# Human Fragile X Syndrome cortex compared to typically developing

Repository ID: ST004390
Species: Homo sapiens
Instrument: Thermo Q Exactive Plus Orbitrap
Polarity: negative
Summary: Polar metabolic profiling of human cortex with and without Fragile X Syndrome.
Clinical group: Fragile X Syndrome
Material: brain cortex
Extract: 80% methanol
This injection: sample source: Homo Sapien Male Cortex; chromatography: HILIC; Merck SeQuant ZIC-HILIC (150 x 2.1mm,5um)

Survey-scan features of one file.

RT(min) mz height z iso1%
12.21 172.976 3.4e4 - -
12.21 199.097 3.2e4 - -
12.23 236.870 1.0e5 - -
12.23 196.928 4.5e4 - -
12.26 116.071 3.3e5 - -
12.26 115.075 2.6e5 - -
12.26 132.983 4.5e4 - -
12.26 323.146 3.3e4 - -
12.28 132.867 1.1e5 - -
12.28 134.864 6.7e4 - -
12.28 160.892 3.3e4 - -
12.29 238.870 1.6e5 - -
12.31 74.992 1.7e5 - -
12.31 234.872 1.5e5 - -
12.31 316.848 5.0e4 - -
12.31 125.899 3.7e4 - -
12.31 421.056 3.7e4 - -
12.31 235.953 3.3e4 - -
12.31 136.862 3.2e4 - -
12.33 228.932 3.2e4 - -
12.33 156.894 3.2e4 - -
12.36 145.051 1.2e5 - -
12.36 94.992 8.2e4 - -
12.36 118.040 6.2e4 - -
12.36 162.893 5.5e4 - -
12.36 130.040 5.4e4 - -
12.36 157.051 5.2e4 - -
12.36 121.051 4.8e4 - -
12.36 95.024 3.8e4 - -
12.36 597.152 3.4e4 - -
12.36 312.850 3.8e4 - -
12.38 240.871 2.3e5 - -
12.38 315.849 4.6e4 - -
12.40 143.107 2.1e5 - -
12.40 110.024 1.7e5 - -
12.40 318.848 6.3e4 - -
12.41 252.133 1.1e5 - -
12.41 239.871 9.6e4 - -
12.43 78.958 3.5e5 - -
12.43 189.003 1.6e5 - -
12.43 237.871 1.6e5 - -
12.43 216.135 5.3e4 - -
12.43 133.991 3.4e4 - -
12.46 404.117 1.5e5 - -
12.46 350.110 4.2e4 1 19
12.48 242.873 9.9e4 - -
12.48 398.239 4.1e4 1 22
12.48 186.161 3.8e4 - -
12.48 328.128 3.7e4 - -
12.48 482.094 3.5e4 1 27
12.48 292.126 3.3e4 - -
12.50 111.007 8.6e4 - -
12.52 121.028 2.8e5 - -
12.52 143.107 2.2e5 - -
12.52 231.148 3.8e4 - -
12.55 107.035 2.4e5 - -
12.55 132.056 1.5e5 - -
12.55 148.051 7.3e4 - -
12.55 134.035 6.7e4 - -
12.55 121.051 5.8e4 - -
12.55 136.051 5.8e4 - -
12.55 148.952 5.6e4 - -
12.55 92.024 5.4e4 - -
12.55 120.056 5.1e4 - -
12.55 118.040 4.8e4 - -
12.55 243.081 4.7e4 - -
12.55 162.066 4.5e4 - -
12.55 95.024 3.7e4 - -
12.55 130.040 3.2e4 - -
12.55 441.944 5.0e4 - -
12.57 446.943 3.8e4 - -
12.57 199.133 3.3e4 - -
12.60 358.019 7.4e4 - -
12.60 173.008 7.1e4 - -
12.60 461.990 5.9e4 - -
12.60 445.941 4.9e4 - -
12.60 510.119 3.4e4 - -
12.60 449.944 3.2e4 - -
12.60 462.004 6.9e4 - -
12.62 284.041 2.6e5 1 16
12.62 172.061 1.3e5 - -
12.62 128.526 6.7e4 - -
12.62 205.035 4.0e4 - -
12.62 185.077 3.9e4 - -
12.63 663.116 1.3e5 1 22
12.63 502.014 8.6e4 1 18
12.63 685.098 5.0e4 1 25
12.63 328.048 5.0e4 - -
12.63 364.014 4.5e4 - -
12.65 216.051 3.2e5 1 11
12.65 196.061 1.6e5 1 9
12.65 111.008 1.4e5 - -
12.65 159.527 1.3e5 - -
12.65 424.036 1.0e5 1 18
12.65 447.942 7.5e4 - -
12.65 444.943 5.8e4 - -
12.65 440.009 5.3e4 - -
12.65 109.076 3.5e4 - -
12.65 380.000 3.2e4 - -
12.65 440.022 7.4e4 - -
